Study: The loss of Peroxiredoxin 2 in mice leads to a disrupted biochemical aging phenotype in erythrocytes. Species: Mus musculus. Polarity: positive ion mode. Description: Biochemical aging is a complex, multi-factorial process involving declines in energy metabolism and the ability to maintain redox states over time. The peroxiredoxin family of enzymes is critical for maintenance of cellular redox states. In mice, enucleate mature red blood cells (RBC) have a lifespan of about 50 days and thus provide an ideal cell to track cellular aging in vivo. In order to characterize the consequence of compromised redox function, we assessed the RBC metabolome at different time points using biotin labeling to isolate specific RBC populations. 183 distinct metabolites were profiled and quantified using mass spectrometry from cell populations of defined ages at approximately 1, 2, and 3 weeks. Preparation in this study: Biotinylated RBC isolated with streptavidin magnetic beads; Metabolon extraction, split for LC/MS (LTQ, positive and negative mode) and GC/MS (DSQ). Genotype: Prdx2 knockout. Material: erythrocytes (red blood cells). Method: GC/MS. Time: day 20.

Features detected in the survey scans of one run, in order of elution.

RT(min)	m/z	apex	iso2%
17.28	428.8	1.0e5	-
17.28	339.7	8.0e4	-
17.28	295.3	7.2e4	-
17.29	280.0	8.1e4	-
17.29	103.2	6.3e4	-
17.30	430.1	1.0e5	-
17.30	220.8	1.0e5	-
17.30	179.1	7.7e4	-
17.30	265.1	1.8e5	-
17.30	177.0	1.2e5	-
17.30	339.2	8.9e4	-
17.31	177.1	1.7e5	-
17.31	190.2	9.2e4	-
17.31	134.2	7.6e4	-
17.31	192.1	1.3e5	-
17.31	340.3	8.4e4	-
17.31	55.1	6.8e4	-
17.32	354.8	1.3e5	-
17.32	251.2	8.7e4	-
17.32	489.8	6.4e4	-
17.32	328.1	1.1e5	-
17.32	117.1	6.7e4	-
17.33	249.0	1.5e5	-
17.33	219.2	6.9e4	-
17.33	146.1	1.2e5	-
17.33	76.1	7.2e4	-
17.33	329.0	7.0e4	-
17.34	95.2	8.4e4	-
17.34	503.1	6.4e4	-
17.34	71.4	7.9e4	-
17.34	280.3	1.6e5	-
17.35	205.8	2.6e5	-
17.35	415.0	1.3e5	26
17.36	205.4	1.7e5	-
17.36	326.1	1.2e5	-
17.36	176.0	7.9e4	-
17.36	399.1	6.9e4	-
17.36	222.8	7.7e4	-
17.36	204.2	7.6e4	-
17.36	163.0	7.0e4	-
17.36	431.1	1.1e5	-
17.36	251.0	1.0e5	-
17.36	145.0	6.8e4	-
17.37	77.1	8.0e4	-
17.37	203.8	6.9e4	-
17.37	317.3	6.6e4	-
17.37	148.1	1.6e5	-
17.37	239.2	7.5e4	-
17.38	401.1	9.6e4	-
17.38	356.3	8.8e4	-
17.38	95.5	1.5e5	-
17.38	197.1	8.6e4	-
17.38	325.7	7.0e4	-
17.39	312.4	8.1e4	-
17.39	165.0	6.7e4	-
17.39	220.7	1.1e5	-
17.39	265.1	2.2e5	-
17.39	279.3	8.2e4	-
17.39	124.8	7.2e4	-
17.40	311.3	1.8e5	-
17.40	210.1	1.0e5	-
17.40	489.4	6.8e4	-
17.40	313.3	6.5e4	-
17.40	196.9	9.0e4	-
17.40	323.2	6.7e4	-
17.41	105.0	6.7e4	-
17.41	340.0	8.1e4	-
17.42	132.7	1.2e5	-
17.42	251.2	9.9e4	-
17.42	162.8	6.5e4	-
17.42	203.7	9.0e4	-
17.42	71.1	7.5e4	-
17.42	115.1	7.2e4	-
17.43	428.5	6.6e4	-
17.43	295.1	9.4e4	-
17.44	59.1	1.0e5	-
17.44	430.2	9.8e4	-
17.44	324.1	8.6e4	-
17.44	268.7	7.9e4	-
17.44	103.0	7.4e4	-
17.44	252.9	7.3e4	-
17.44	176.1	7.1e4	-
17.45	251.1	6.7e4	-
17.45	328.1	7.4e4	-
17.46	190.4	1.1e5	-
17.46	87.2	9.7e4	-
17.46	280.2	1.6e5	-
17.46	354.7	1.6e5	-
17.46	266.4	1.0e5	-
17.46	222.1	9.4e4	-
17.46	219.2	7.5e4	-
17.47	96.8	9.1e4	-
17.47	163.1	8.1e4	-
17.47	210.1	7.9e4	-
17.48	220.3	7.3e4	-
17.48	339.2	1.1e5	-
17.48	268.1	1.3e5	-
17.48	189.2	7.6e4	-
17.49	279.2	8.3e4	-
17.49	119.0	1.2e5	-
17.50	357.2	9.1e4	-
17.50	279.9	6.6e4	-
17.50	89.2	8.0e4	-
17.50	134.6	7.9e4	-
17.51	340.5	1.4e5	-
17.51	115.0	6.8e4	-
17.51	211.2	6.3e4	-
17.51	279.6	6.4e4	-
17.52	401.1	7.8e4	-
17.52	194.1	8.7e4	-
17.52	162.9	8.1e4	-
17.53	72.1	1.9e5	-
17.53	248.9	1.0e5	-
17.53	399.1	7.5e4	-
17.53	222.2	6.9e4	-
17.53	204.5	8.2e4	-
17.54	190.1	9.6e4	-
17.54	204.2	8.1e4	-
17.54	132.2	6.6e4	-
17.54	284.2	7.1e4	-
17.55	197.2	8.1e4	-
17.55	223.0	6.5e4	-
17.56	428.7	9.0e4	-
17.56	103.2	7.1e4	-
17.56	340.3	7.6e4	-
17.56	250.4	6.6e4	-
17.57	354.5	7.4e4	-
17.57	162.5	7.0e4	-
17.57	315.1	6.4e4	-
17.57	265.3	8.3e4	-
17.57	414.9	8.0e4	-
17.58	356.2	8.9e4	-
17.58	204.6	1.1e5	-
17.58	131.2	9.6e4	-
17.58	431.3	6.9e4	-
17.58	179.1	1.1e5	-
17.58	253.1	9.6e4	-
17.58	339.9	8.7e4	-
17.58	328.1	7.0e4	-
17.58	278.8	7.0e4	-
17.58	71.3	6.4e4	-
17.59	72.2	1.9e5	-
17.59	280.1	1.3e5	-
17.59	205.2	1.9e5	-
17.59	430.1	1.2e5	-
17.61	149.1	1.1e5	-
17.61	431.0	6.9e4	-
17.62	340.5	1.5e5	-
17.62	190.4	1.3e5	-
17.62	177.1	9.7e4	-
17.63	354.0	9.1e4	-
17.63	96.1	2.7e5	-
17.63	355.1	2.3e5	-
17.63	399.2	6.5e4	-
17.63	205.2	1.8e5	-
17.63	146.5	7.3e4	-
17.64	279.1	7.8e4	-
17.64	135.1	1.8e5	-
17.64	265.0	1.8e5	-
17.64	415.2	1.3e5	-
17.64	95.4	1.1e5	-
17.64	132.3	8.0e4	-
17.65	339.1	7.8e4	-
17.65	78.9	6.7e4	-
17.66	354.7	1.0e5	-
17.66	251.0	8.2e4	-
17.66	340.1	6.9e4	-
17.66	57.0	6.7e4	-
17.66	356.2	8.3e4	-
17.66	188.8	6.3e4	-
17.66	249.1	9.9e4	-
17.66	414.8	8.6e4	-
17.66	71.2	8.0e4	-
17.67	431.2	9.2e4	-
17.67	266.1	8.9e4	-
17.68	195.2	8.9e4	-
17.68	89.1	7.0e4	-
17.68	295.1	9.6e4	-
17.68	189.2	6.3e4	-
17.68	265.3	1.5e5	-
17.68	146.1	1.1e5	-
17.68	59.1	1.0e5	-
17.68	145.4	6.6e4	-
17.68	177.3	6.4e4	-
17.70	177.0	1.2e5	-
17.71	75.0	2.0e5	-
17.71	357.1	7.1e4	-
17.71	264.7	7.5e4	-
17.71	131.1	6.7e4	-
17.72	311.0	7.1e4	-
17.72	72.1	1.5e5	-
17.72	401.2	7.6e4	-
17.73	251.1	9.2e4	-
17.73	268.1	9.1e4	-
17.73	203.4	8.1e4	-
17.73	222.2	7.2e4	-
17.73	399.0	7.2e4	-
17.73	340.0	8.7e4	-
17.73	284.1	7.1e4	-
17.74	96.7	1.1e5	-
